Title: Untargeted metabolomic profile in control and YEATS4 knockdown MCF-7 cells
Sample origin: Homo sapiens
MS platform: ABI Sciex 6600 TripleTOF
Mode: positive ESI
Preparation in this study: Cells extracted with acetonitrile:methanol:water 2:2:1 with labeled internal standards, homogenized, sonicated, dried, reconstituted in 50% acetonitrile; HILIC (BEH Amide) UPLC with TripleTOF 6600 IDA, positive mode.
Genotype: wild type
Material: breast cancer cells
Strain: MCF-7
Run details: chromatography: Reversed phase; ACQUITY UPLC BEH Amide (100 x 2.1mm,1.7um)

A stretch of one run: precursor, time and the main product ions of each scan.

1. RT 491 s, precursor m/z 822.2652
129.1090 (5) 156.8421 (3) 176.1280 (5) 392.1393 (5) 655.7747 (5) 657.3879 (5) 661.5744 (5) 707.3960 (5) 709.9737 (5) 721.0936 (5) 810.4446 (5) 810.7808 (5) 820.4696 (5) 822.2539 (100)

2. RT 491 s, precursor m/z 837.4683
176.0701 (4) 203.0371 (4) 227.0240 (4) 289.0472 (4) 298.8536 (4) 302.8293 (4) 361.1243 (4) 391.7052 (4) 821.8832 (8) 822.0726 (49) 822.2579 (92) 822.4715 (21) 822.6529 (12) 837.4598 (100)

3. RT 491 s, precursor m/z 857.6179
810.4487 (6) 822.0645 (6) 822.2781 (6) 822.4675 (6) 827.7801 (6) 827.9418 (9) 828.1238 (58) 828.2896 (100) 828.4554 (64) 828.6375 (9) 828.7953 (9) 831.9420 (6) 837.4680 (9) 837.8056 (6)

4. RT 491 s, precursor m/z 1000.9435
385.1713 (5) 692.7972 (5) 708.9031 (5) 720.0373 (5) 825.6910 (5) 827.9702 (5) 828.1238 (12) 828.2856 (20) 828.4676 (12) 828.6497 (5) 828.7872 (5) 837.9479 (5) 841.2872 (7) 1000.9399 (100)

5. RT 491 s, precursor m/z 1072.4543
80.0688 (25) 184.0771 (25) 185.0987 (25) 535.8068 (25) 566.1966 (25) 690.2583 (25) 708.3008 (37) 770.4032 (25) 870.3574 (65) 1000.9355 (62) 1001.1311 (49) 1001.3490 (49) 1054.4630 (49) 1072.4603 (100)

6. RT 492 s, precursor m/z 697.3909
84.0816 (40) 102.0560 (40) 148.0611 (60) 185.0987 (40) 204.0938 (40) 205.0949 (40) 206.0621 (40) 213.0973 (40) 226.1228 (40) 270.7248 (40) 532.2993 (60) 655.5731 (60) 655.7747 (80) 655.9762 (100)

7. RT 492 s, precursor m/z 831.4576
129.1042 (2) 745.4103 (2) 774.1955 (1) 826.2120 (1) 826.9635 (1) 828.6335 (1) 828.7872 (2) 829.0704 (1) 829.2242 (2) 829.3942 (1) 831.4515 (100)

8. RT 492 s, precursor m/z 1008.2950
86.0974 (12) 287.1484 (5) 325.1309 (15) 487.1812 (25) 649.2482 (14) 811.3131 (5) 831.4597 (29) 831.6136 (53) 831.7839 (100) 831.9581 (76) 832.1284 (7) 982.2866 (5) 988.5511 (5) 1005.3510 (5)

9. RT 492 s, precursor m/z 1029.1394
184.0848 (5) 230.1197 (5) 993.3423 (7) 993.5638 (11) 993.7499 (100) 993.9448 (89) 994.1442 (37) 994.3525 (9) 1005.7521 (7) 1006.1443 (7) 1008.4771 (7) 1009.3431 (7) 1009.7316 (7) 1009.9460 (9)

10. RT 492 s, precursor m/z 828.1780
84.0842 (26) 129.1074 (45) 745.6672 (26) 773.9334 (52) 774.1797 (26) 810.4606 (73) 810.6126 (100) 810.9567 (33) 824.9520 (26) 825.1337 (50) 825.2870 (63) 825.4485 (64) 825.5818 (26) 826.4745 (42)

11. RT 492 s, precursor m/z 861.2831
620.9026 (3) 810.4526 (5) 810.9448 (3) 825.1135 (3) 825.3032 (3) 825.4485 (4) 827.9660 (86) 828.1237 (79) 828.2895 (100) 828.4554 (59) 828.6252 (15) 828.7952 (5) 830.9409 (4) 831.7999 (4)

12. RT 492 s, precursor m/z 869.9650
186.0904 (15) 204.0918 (20) 222.1128 (20) 384.1624 (20) 827.9619 (65) 828.1196 (100) 828.2855 (53) 828.4634 (32) 828.6455 (15) 831.7838 (15) 831.9418 (15) 865.2857 (20) 865.4635 (25) 865.6413 (25)

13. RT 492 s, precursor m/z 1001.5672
217.1455 (10) 245.1375 (13) 247.1351 (4) 511.6768 (4) 556.3182 (4) 585.6494 (4) 827.9619 (4) 828.1277 (8) 828.2936 (14) 828.4634 (4) 865.2899 (4) 865.4594 (4) 979.3640 (8) 1001.5579 (100)

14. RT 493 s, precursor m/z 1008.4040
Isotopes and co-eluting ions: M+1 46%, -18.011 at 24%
86.1013 (9) 163.0699 (9) 323.1396 (9) 325.1207 (100) 451.1700 (9) 487.1842 (89) 649.2338 (45) 667.2217 (9) 754.9330 (9) 811.3250 (14) 1001.5535 (19) 1001.7491 (19) 1002.3542 (14) 1005.1414 (14)

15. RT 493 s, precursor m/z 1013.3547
128.9430 (3) 223.8967 (3) 487.1749 (3) 811.3130 (3) 839.3520 (3) 869.9676 (3) 979.4564 (3) 993.3511 (6) 993.5327 (43) 993.7409 (100) 993.9580 (62) 994.1574 (28) 994.3524 (3) 1013.3654 (52)

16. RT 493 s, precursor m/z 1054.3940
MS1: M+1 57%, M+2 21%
355.0820 (1) 537.2619 (1) 852.3208 (1) 993.5283 (1) 993.7498 (1) 993.9580 (1) 1011.9209 (1) 1012.0863 (1) 1013.3430 (1) 1013.8710 (1) 1051.1522 (1) 1054.3853 (100)

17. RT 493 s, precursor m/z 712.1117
48.9497 (25) 66.9919 (25) 70.0666 (50) 102.0617 (50) 106.0512 (100) 129.1058 (25) 130.0593 (25) 140.0563 (25) 162.0253 (25) 180.2117 (25) 187.0733 (25) 212.1116 (25) 254.1636 (25) 516.2744 (50)

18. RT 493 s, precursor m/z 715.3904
129.0994 (67) 184.0752 (100) 204.0898 (33) 217.0751 (33) 224.7386 (33) 226.1292 (67) 376.7011 (67) 655.9689 (67) 659.1763 (67) 661.1659 (100) 663.7595 (67) 709.9586 (67) 712.9575 (67) 715.3950 (100)

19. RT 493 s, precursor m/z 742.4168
185.0814 (9) 217.0938 (9) 222.0290 (9) 226.1228 (9) 267.9340 (9) 288.1686 (9) 315.3031 (9) 354.1372 (9) 661.7804 (18) 668.9581 (18) 715.2408 (18) 715.3875 (18) 715.6844 (27) 742.4203 (100)

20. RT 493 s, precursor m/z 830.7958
144.0764 (26) 157.1855 (13) 216.1010 (13) 218.0888 (13) 312.6982 (26) 359.2812 (13) 378.3531 (13) 715.3837 (26) 715.5228 (26) 715.6732 (26) 742.4050 (39) 813.4760 (26) 827.7719 (26) 830.7910 (100)

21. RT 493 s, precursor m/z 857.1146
147.1186 (8) 213.1280 (4) 827.7961 (34) 827.9579 (100) 828.1318 (34) 828.2814 (20) 828.4594 (12) 830.6249 (12) 830.7991 (12) 830.9571 (16) 831.1232 (12) 831.3055 (8) 831.4514 (69) 840.7736 (8)

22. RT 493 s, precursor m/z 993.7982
84.0829 (25) 129.1074 (37) 363.1568 (25) 372.8188 (25) 711.7234 (25) 819.7169 (25) 822.0604 (25) 826.8139 (25) 827.8123 (37) 827.9539 (63) 828.1156 (100) 828.3016 (50) 830.7829 (37) 990.6687 (37)

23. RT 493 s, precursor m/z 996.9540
368.8594 (4) 972.1337 (4) 990.6687 (6) 993.3555 (9) 993.5549 (100) 993.7454 (96) 993.9447 (75) 994.1441 (28) 994.3391 (9) 994.5385 (4) 996.9554 (7)

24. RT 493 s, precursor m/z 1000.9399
100.0766 (13) 204.0958 (26) 965.0875 (26) 993.5416 (26) 993.7454 (26) 993.9536 (26) 994.1441 (26) 996.7558 (51) 996.9510 (51) 997.1595 (64) 997.3549 (26) 997.5368 (26) 997.7277 (39) 1000.9442 (100)

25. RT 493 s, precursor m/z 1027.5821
62.9004 (5) 63.9042 (5) 225.0020 (5) 227.9588 (5) 232.0981 (5) 240.1028 (5) 280.7215 (5) 356.1421 (5) 1000.9576 (16) 1001.1487 (16) 1001.3444 (16) 1001.5356 (10) 1009.8208 (10) 1027.5743 (100)

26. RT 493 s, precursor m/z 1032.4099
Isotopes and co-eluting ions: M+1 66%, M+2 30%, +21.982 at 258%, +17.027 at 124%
163.0663 (14) 204.0958 (47) 222.1065 (62) 325.1232 (28) 366.1653 (21) 384.1596 (43) 528.1957 (21) 546.2311 (21) 690.2767 (21) 852.3290 (28) 870.3531 (35) 1014.4080 (35) 1027.8221 (21) 1032.3959 (100)

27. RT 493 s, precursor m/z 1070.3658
204.0898 (16) 218.7493 (8) 222.0898 (8) 239.8894 (8) 246.2897 (8) 325.1308 (16) 337.6974 (16) 366.1518 (16) 848.2228 (16) 1014.3991 (16) 1015.5453 (16) 1032.4004 (16) 1051.8130 (16) 1070.3625 (100)

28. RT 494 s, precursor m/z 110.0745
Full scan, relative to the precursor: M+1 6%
40.9290 (17) 42.0351 (17) 44.0617 (17) 46.0749 (17) 49.9747 (17) 54.0390 (20) 56.0524 (100) 66.0383 (40) 70.0690 (20) 80.0500 (40) 81.0527 (40) 82.0528 (80) 83.0616 (100) 93.0553 (20)

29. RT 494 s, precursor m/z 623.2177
56.0471 (50) 60.0500 (50) 83.0564 (50) 84.0804 (50) 86.0988 (50) 101.0717 (50) 102.0589 (50) 106.0498 (100) 129.1075 (100) 141.0678 (50) 192.0129 (50) 217.0877 (50) 240.1051 (50) 525.0903 (100)

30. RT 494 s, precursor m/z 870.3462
147.1136 (40) 204.0959 (100) 222.1066 (100) 366.1574 (40) 384.1681 (80) 453.3789 (40) 508.6077 (40) 513.0737 (40) 546.2380 (40) 734.6372 (40) 827.9543 (60) 828.1323 (40) 828.2981 (40) 830.9616 (40)

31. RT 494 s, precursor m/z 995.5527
129.1091 (67) 325.1285 (67) 763.0681 (67) 827.9584 (67) 828.1242 (67) 828.2819 (100) 828.4397 (67) 840.9452 (67) 841.1164 (67) 857.4700 (67) 865.7948 (100) 889.0231 (67) 897.9583 (67) 983.5737 (67)

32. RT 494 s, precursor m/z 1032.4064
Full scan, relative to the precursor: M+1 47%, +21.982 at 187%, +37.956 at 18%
163.0700 (14) 204.0919 (56) 222.1066 (72) 325.1183 (40) 366.1547 (24) 384.1626 (87) 487.1721 (24) 528.2187 (19) 546.2117 (45) 708.2750 (35) 852.3172 (39) 870.3412 (47) 1014.3862 (69) 1032.4100 (100)

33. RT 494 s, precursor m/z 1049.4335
56.0808 (10) 204.0859 (15) 222.1087 (57) 325.1259 (25) 366.1574 (10) 384.1681 (20) 487.1907 (10) 546.2150 (20) 649.2413 (10) 708.2825 (25) 852.3254 (20) 870.3453 (44) 1014.3773 (28) 1032.4100 (100)

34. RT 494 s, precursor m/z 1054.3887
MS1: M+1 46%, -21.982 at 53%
218.7702 (1) 226.9077 (1) 240.9922 (1) 260.2628 (1) 262.7217 (1) 430.3735 (1) 546.2511 (1) 550.2855 (1) 816.7265 (1) 920.3573 (1) 1032.3829 (1) 1048.2297 (1) 1051.1346 (1) 1054.3904 (100)

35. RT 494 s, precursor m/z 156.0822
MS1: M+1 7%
56.0513 (10) 66.0349 (2) 68.0509 (4) 81.0451 (8) 82.0541 (17) 83.0628 (61) 93.0472 (39) 95.0630 (8) 110.0745 (100)

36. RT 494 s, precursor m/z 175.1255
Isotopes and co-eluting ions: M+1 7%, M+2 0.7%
60.0576 (9) 70.0666 (100) 116.0725 (2) 130.1010 (3)

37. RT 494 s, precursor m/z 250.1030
60.0566 (5) 70.0666 (100) 71.0488 (3) 72.0819 (5) 97.0297 (15) 101.0604 (3) 116.0801 (3) 136.0686 (7)

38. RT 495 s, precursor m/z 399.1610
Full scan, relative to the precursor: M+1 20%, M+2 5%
56.0524 (6) 74.0617 (4) 97.0311 (36) 102.0575 (36) 136.0669 (61) 145.0362 (7) 163.0467 (3) 250.1046 (100) 264.0971 (3) 298.1035 (7)

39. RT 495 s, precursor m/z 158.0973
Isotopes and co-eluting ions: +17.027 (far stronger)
41.0388 (4) 55.0552 (5) 56.0535 (7) 67.0530 (5) 70.0667 (50) 72.0820 (17) 81.0465 (5) 83.0630 (17) 84.0831 (100) 93.0473 (7) 98.1001 (5) 98.9776 (5) 110.0717 (20) 112.0890 (7)

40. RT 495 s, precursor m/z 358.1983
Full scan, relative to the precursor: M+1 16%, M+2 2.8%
86.0989 (5) 125.0002 (3) 175.1244 (8) 184.0794 (100)

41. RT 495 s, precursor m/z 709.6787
60.0468 (28) 106.0514 (100) 635.5536 (20) 655.5743 (68) 655.7794 (89) 655.9702 (74) 656.1753 (33) 658.1604 (23) 661.1744 (29) 661.3696 (44) 661.5756 (40) 707.2515 (30) 707.3972 (37) 707.5318 (44)

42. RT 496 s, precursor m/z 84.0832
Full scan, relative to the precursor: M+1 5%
40.0082 (17) 40.9354 (17) 41.0415 (40) 42.0370 (40) 43.0443 (17) 44.0496 (17) 44.9920 (17) 48.0260 (17) 48.9390 (17) 56.0514 (100) 65.0418 (20) 68.0533 (20) 69.0587 (40) 84.0843 (60)

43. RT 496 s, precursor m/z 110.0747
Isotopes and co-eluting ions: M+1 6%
40.0011 (10) 42.0005 (10) 49.0580 (24) 54.0329 (36) 56.0514 (100) 66.0373 (48) 69.0435 (12) 73.0469 (12) 81.0503 (36) 82.0542 (36) 83.0617 (87) 92.0468 (12) 93.0500 (70) 110.0776 (24)

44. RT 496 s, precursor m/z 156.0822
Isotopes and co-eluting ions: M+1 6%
41.0406 (2) 54.0350 (3) 56.0514 (10) 66.0361 (2) 68.0510 (4) 81.0452 (7) 82.0542 (21) 83.0630 (53) 93.0473 (32) 95.0631 (9) 110.0746 (100)

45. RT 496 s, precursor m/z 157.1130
56.0514 (9) 57.0543 (7) 67.0438 (4) 81.0490 (7) 82.0529 (18) 83.0630 (59) 84.0637 (29) 93.0459 (42) 94.0532 (25) 95.0617 (7) 96.0632 (5) 98.9762 (5) 110.0717 (100) 111.0766 (89)

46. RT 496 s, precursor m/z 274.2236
45.0590 (50) 56.0535 (50) 57.0533 (50) 58.0672 (100) 72.0450 (50) 74.0775 (50) 83.0527 (50) 84.0843 (100) 98.0959 (50) 111.0766 (100) 136.0655 (100) 168.9824 (100) 200.1302 (100) 257.1910 (100)

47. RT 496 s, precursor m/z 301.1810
69.8915 (33) 70.0655 (33) 72.0844 (100) 85.0809 (67) 86.9643 (33) 93.0351 (33) 97.8636 (33) 100.0234 (67) 104.1037 (33) 112.1039 (33) 120.0597 (33) 156.1550 (67) 184.0737 (100) 211.1245 (67)

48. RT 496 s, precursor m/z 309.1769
70.0291 (29) 76.0243 (72) 77.0213 (72) 84.0483 (57) 85.0497 (29) 97.0299 (43) 98.0959 (29) 116.0182 (29) 128.0766 (43) 130.0515 (100) 162.0310 (57) 163.0272 (43) 192.0677 (43) 208.0746 (43)

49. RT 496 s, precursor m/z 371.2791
57.0703 (40) 70.0655 (20) 83.0463 (20) 84.0831 (20) 88.0212 (20) 94.0545 (20) 97.0285 (20) 101.0620 (40) 111.0455 (100) 129.0598 (80) 139.0422 (40) 197.1729 (60) 237.0231 (40) 371.2798 (40)

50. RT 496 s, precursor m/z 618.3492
56.0493 (67) 70.0655 (67) 84.0457 (33) 85.8956 (33) 86.0989 (67) 104.0535 (67) 114.0557 (100) 125.0646 (67) 129.1109 (67) 129.9169 (33) 131.0809 (33) 472.0185 (67) 560.6767 (67) 569.2783 (67)

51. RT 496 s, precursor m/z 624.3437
86.1002 (100) 106.0514 (100) 129.1061 (50) 141.0613 (50) 147.0660 (50) 148.0613 (50) 153.9553 (50) 162.9877 (50) 175.1263 (50) 178.2159 (50) 191.0737 (50) 244.1400 (100) 311.6807 (100) 374.1966 (100)

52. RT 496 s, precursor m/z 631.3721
68.0000 (20) 70.0667 (100) 70.9044 (20) 106.0528 (20) 124.0044 (20) 129.0598 (20) 130.0868 (20) 147.1172 (40) 148.0647 (20) 157.0960 (40) 169.1359 (40) 174.0177 (20) 186.0946 (20) 529.9941 (40)

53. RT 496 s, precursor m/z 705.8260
56.0524 (25) 60.0468 (25) 70.0644 (25) 84.0831 (50) 86.0976 (100) 129.1077 (25) 135.1719 (25) 159.0076 (25) 162.8567 (50) 187.1198 (25) 226.7577 (25) 229.1064 (25) 387.2101 (50) 607.9450 (50)

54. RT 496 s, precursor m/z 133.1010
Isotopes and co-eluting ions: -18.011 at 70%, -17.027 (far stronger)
41.0416 (3) 45.0524 (3) 45.9854 (3) 48.9420 (3) 49.0650 (3) 50.9742 (3) 52.0363 (3) 53.0355 (3) 55.0563 (3) 56.0862 (3) 57.0608 (3) 70.0668 (100) 71.0466 (3) 87.0628 (3)

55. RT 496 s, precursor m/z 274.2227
46.0684 (33) 50.9191 (33) 58.0662 (33) 70.0691 (67) 84.0844 (100) 95.0646 (33) 98.0961 (33) 99.0561 (33) 104.8825 (33) 112.1160 (100) 114.0963 (67) 144.1055 (67) 170.0109 (67) 200.1305 (100)

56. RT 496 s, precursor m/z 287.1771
76.0697 (100) 86.0964 (100) 120.0568 (100) 154.0549 (100) 157.9375 (100) 182.1171 (86) 184.0777 (100) 184.9731 (86) 186.0718 (100) 198.0523 (100) 210.0215 (100) 214.9380 (100) 221.7513 (100) 252.1185 (100)

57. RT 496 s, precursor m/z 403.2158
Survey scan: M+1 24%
53.9813 (11) 70.1033 (11) 87.0759 (11) 112.0877 (11) 129.0152 (11) 130.0885 (11) 156.1517 (11) 187.1123 (34) 229.1535 (22) 258.1908 (100) 294.6975 (22) 305.0303 (22) 332.1456 (22) 357.2261 (22)

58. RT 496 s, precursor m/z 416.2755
46.0655 (67) 57.0735 (33) 71.0845 (67) 85.1017 (100) 90.1129 (33) 101.0579 (33) 111.0471 (33) 127.1496 (33) 129.0551 (100) 147.1139 (67) 175.1265 (33) 187.0969 (33) 226.8215 (33) 247.7660 (33)

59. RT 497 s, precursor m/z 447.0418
53.0591 (50) 70.0691 (50) 71.0892 (50) 85.1056 (100) 87.8685 (50) 155.0875 (50) 175.0986 (50) 184.0853 (50) 238.8574 (50) 245.0679 (50) 265.1654 (50) 282.8787 (50) 295.3251 (50) 424.1812 (100)

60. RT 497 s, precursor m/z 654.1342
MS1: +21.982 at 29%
70.0656 (50) 79.9496 (25) 104.8537 (25) 130.0629 (25) 147.1156 (25) 190.0535 (25) 195.1223 (50) 200.9206 (25) 244.1272 (25) 272.2052 (25) 288.9167 (25) 310.7538 (25) 341.1991 (25) 508.0323 (100)

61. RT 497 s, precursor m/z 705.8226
79.0911 (50) 86.0990 (50) 120.0860 (100) 129.1126 (50) 147.1139 (50) 148.0615 (50) 162.8229 (50) 187.0623 (50) 235.1297 (50) 239.9794 (50) 240.8511 (50) 311.3214 (50) 311.7580 (50) 608.0220 (100)

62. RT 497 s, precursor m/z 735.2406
60.0458 (50) 70.0680 (50) 84.0432 (50) 86.0977 (100) 106.0515 (50) 147.8495 (50) 154.0078 (50) 168.0467 (50) 170.0824 (50) 190.8176 (50) 296.2992 (100) 705.9635 (100) 706.1129 (100) 706.2510 (100)

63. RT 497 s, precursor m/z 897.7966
47.0378 (50) 70.0633 (50) 171.9054 (50) 184.0834 (50) 192.1458 (50) 210.7798 (50) 218.2556 (50) 243.0721 (50) 274.1052 (50) 310.8232 (50) 311.7084 (50) 325.6744 (50) 377.1852 (100) 706.2510 (100)

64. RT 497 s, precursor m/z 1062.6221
84.9501 (50) 129.1557 (50) 341.3471 (50) 348.0869 (50) 370.7740 (50) 409.8465 (50) 426.2851 (50) 434.1584 (50) 480.8968 (50) 484.3547 (50) 519.3653 (50) 601.6038 (50) 635.1399 (50) 706.1166 (100)

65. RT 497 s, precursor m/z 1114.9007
47.9063 (50) 53.0816 (50) 206.8604 (50) 282.2007 (50) 295.1947 (50) 316.7406 (50) 320.2670 (50) 333.3685 (50) 368.7553 (50) 385.8843 (50) 390.8113 (50) 429.0345 (50) 705.9747 (100) 1062.7333 (100)

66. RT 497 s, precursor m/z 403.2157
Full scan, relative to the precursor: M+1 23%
72.0845 (8) 84.0832 (8) 85.0797 (8) 97.0341 (11) 187.1161 (18) 258.1953 (100) 288.1552 (13) 305.0328 (11) 332.1379 (41) 349.1811 (13) 357.2234 (11) 359.2290 (32) 385.2083 (13) 403.2159 (31)

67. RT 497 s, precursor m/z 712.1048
60.0491 (33) 70.0668 (25) 84.0458 (33) 86.0977 (33) 101.0776 (25) 102.0563 (25) 106.0544 (100) 120.0829 (25) 585.2806 (25) 658.9727 (25) 659.1783 (33) 664.5692 (33) 664.9786 (25) 675.9245 (25)

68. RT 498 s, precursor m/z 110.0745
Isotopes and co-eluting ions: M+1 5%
40.0181 (2) 41.0398 (5) 42.0343 (5) 43.0434 (2) 54.0371 (5) 56.0504 (100) 66.0351 (29) 67.0416 (7) 69.0424 (5) 81.0466 (27) 82.0543 (27) 83.0630 (59) 93.0488 (53) 110.0748 (9)

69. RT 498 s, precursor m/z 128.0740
53.0417 (3) 54.0350 (4) 55.0563 (100) 56.0525 (2) 82.0670 (53)

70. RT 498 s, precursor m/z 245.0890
55.0543 (36) 55.9841 (36) 56.9695 (36) 70.0739 (36) 80.0514 (73) 84.0819 (36) 94.0001 (36) 98.9777 (55) 102.0123 (55) 102.9713 (91) 114.0378 (55) 139.0589 (55) 142.0329 (100) 185.0629 (55)

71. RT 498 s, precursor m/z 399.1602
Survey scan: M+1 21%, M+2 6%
56.0504 (5) 74.0619 (3) 97.0300 (38) 102.0577 (28) 136.0640 (62) 145.0349 (5) 163.0489 (2) 250.1030 (100) 264.0978 (3) 298.1091 (6)

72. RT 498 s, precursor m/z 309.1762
76.0219 (100) 77.0263 (23) 81.0352 (21) 84.0832 (73) 85.0486 (16) 97.0314 (23) 116.0183 (19) 128.0735 (40) 130.0533 (61) 131.0569 (16) 136.0788 (16) 163.0345 (35) 208.0688 (48) 225.1292 (42)

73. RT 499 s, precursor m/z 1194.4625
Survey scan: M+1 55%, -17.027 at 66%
204.0924 (38) 222.1093 (38) 325.1268 (51) 366.1610 (30) 384.1663 (54) 487.1858 (38) 546.2196 (58) 649.2537 (30) 811.3315 (53) 852.3276 (38) 870.3434 (58) 1014.3889 (50) 1032.3810 (62) 1176.4626 (100)

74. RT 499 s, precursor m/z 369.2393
57.0438 (33) 112.0580 (67) 129.8931 (33) 130.0934 (33) 141.8504 (33) 175.1247 (33) 180.9224 (33) 184.0816 (100) 186.0872 (33) 190.1776 (33) 192.9669 (33) 225.8342 (33) 297.0618 (67) 369.2441 (67)

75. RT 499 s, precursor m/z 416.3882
46.0674 (50) 72.0809 (100) 79.0412 (50) 98.9890 (50) 114.9642 (50) 129.0552 (100) 175.1210 (50) 200.0053 (50) 237.1728 (50) 249.0707 (50) 254.1242 (50) 255.7151 (50) 256.8017 (50) 362.2347 (100)

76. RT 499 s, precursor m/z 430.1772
70.0692 (30) 86.1003 (30) 119.8705 (15) 129.0552 (15) 130.0517 (15) 136.0640 (100) 137.0708 (45) 138.0730 (30) 147.1140 (15) 170.9229 (15) 184.0816 (30) 202.0577 (15) 206.0143 (15) 218.0460 (15)

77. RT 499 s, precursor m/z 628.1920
44.0506 (100) 86.0977 (100) 129.1078 (100) 169.1234 (50) 170.8806 (50) 174.8941 (50) 177.0343 (50) 184.0568 (50) 185.0209 (50) 186.9086 (50) 189.0764 (50) 195.1086 (50) 197.0647 (50) 545.9767 (100)

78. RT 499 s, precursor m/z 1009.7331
121.9599 (100) 274.9388 (50) 277.2343 (50) 278.7386 (50) 290.2417 (50) 292.2443 (50) 295.9559 (50) 299.3553 (50) 303.3245 (50) 436.7892 (50) 446.7317 (50) 455.0396 (50) 543.2906 (100) 704.8290 (100)

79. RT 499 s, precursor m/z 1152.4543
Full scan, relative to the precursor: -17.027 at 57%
178.9900 (25) 193.7701 (25) 262.9480 (50) 325.1193 (75) 392.0487 (50) 487.1890 (100) 649.2467 (100) 656.1835 (50) 660.0304 (50) 811.3198 (50) 973.3600 (50) 1009.5429 (50) 1131.9281 (50) 1135.3871 (50)

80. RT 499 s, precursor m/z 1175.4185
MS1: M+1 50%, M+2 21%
127.8431 (4) 184.0758 (4) 200.1644 (2) 207.0403 (2) 216.8130 (2) 240.8228 (2) 248.1799 (2) 452.1811 (4) 461.3992 (2) 478.7020 (2) 481.9854 (2) 680.5216 (4) 941.1456 (4) 1175.4268 (100)

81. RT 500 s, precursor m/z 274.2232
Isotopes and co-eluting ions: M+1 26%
58.0663 (24) 67.0554 (16) 70.0668 (16) 72.0833 (16) 74.0256 (16) 84.0819 (100) 99.0561 (16) 102.0564 (24) 112.1145 (32) 125.0727 (16) 126.0569 (16) 144.1073 (40) 200.1365 (41) 274.2239 (32)

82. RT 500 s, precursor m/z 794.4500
70.0692 (5) 86.0977 (7) 150.0794 (5) 204.0844 (5) 292.0089 (5) 366.1504 (5) 367.1676 (5) 454.0029 (5) 497.1973 (5) 712.3934 (5) 746.5988 (5) 758.7052 (5) 786.0090 (5) 794.4555 (100)

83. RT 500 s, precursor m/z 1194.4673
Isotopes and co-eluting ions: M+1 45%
222.1094 (24) 325.1244 (14) 384.1664 (24) 487.1735 (19) 546.2297 (24) 649.2396 (14) 708.3069 (14) 794.4515 (24) 852.3278 (14) 870.3354 (31) 1014.3892 (14) 1032.4084 (60) 1176.4629 (40) 1194.4679 (100)

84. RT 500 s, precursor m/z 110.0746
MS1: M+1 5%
40.0189 (3) 42.0333 (4) 43.0406 (3) 49.0629 (3) 54.0350 (5) 56.0503 (100) 66.0361 (19) 67.0426 (4) 69.0482 (3) 81.0452 (27) 82.0516 (20) 83.0617 (73) 93.0473 (44) 110.0761 (7)

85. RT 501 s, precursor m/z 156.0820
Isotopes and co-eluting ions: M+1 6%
56.0503 (9) 66.0361 (2) 68.0498 (4) 81.0452 (8) 82.0542 (16) 83.0630 (61) 93.0473 (37) 95.0617 (8) 110.0746 (100)

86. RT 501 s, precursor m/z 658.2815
56.0503 (8) 70.0691 (5) 84.0818 (100) 126.0678 (5) 138.0579 (11) 144.0699 (5) 145.0517 (5) 168.0720 (18) 184.0794 (5) 186.0831 (11) 204.0921 (87) 260.9642 (5) 366.1552 (38) 658.2866 (11)

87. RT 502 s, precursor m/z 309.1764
76.0231 (100) 77.0251 (19) 81.0339 (13) 84.0831 (65) 85.0498 (11) 97.0300 (16) 116.0183 (29) 128.0783 (25) 130.0533 (47) 144.0701 (12) 162.0240 (20) 163.0327 (20) 208.0668 (30) 225.1313 (29)

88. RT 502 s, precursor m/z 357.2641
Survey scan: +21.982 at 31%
70.0703 (15) 72.0833 (12) 84.0857 (42) 94.9906 (6) 124.0797 (12) 129.1094 (12) 142.0932 (12) 152.0745 (12) 170.0860 (12) 184.0796 (12) 218.8851 (9) 229.1726 (12) 242.1571 (12) 357.2632 (100)

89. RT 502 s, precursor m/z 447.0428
71.0869 (100) 85.1030 (75) 119.9874 (25) 120.9701 (25) 124.8668 (25) 126.0395 (50) 146.9861 (25) 149.0224 (100) 153.1074 (25) 156.0726 (25) 168.0977 (50) 325.9813 (75) 328.2867 (50) 343.0186 (50)

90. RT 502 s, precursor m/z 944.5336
70.0644 (40) 118.8632 (40) 135.9623 (40) 147.1122 (40) 193.8913 (20) 196.8142 (20) 204.1767 (20) 205.9860 (20) 212.9563 (20) 223.2081 (20) 235.1253 (20) 270.2979 (20) 695.2279 (40) 944.5197 (100)

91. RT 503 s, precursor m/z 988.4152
200.7831 (67) 201.8759 (67) 204.0984 (100) 366.1475 (100) 610.2695 (33) 614.9724 (33) 615.3942 (33) 615.7534 (33) 830.5990 (67) 853.4191 (67) 944.2736 (67) 944.4722 (67) 944.7271 (67) 944.8739 (67)
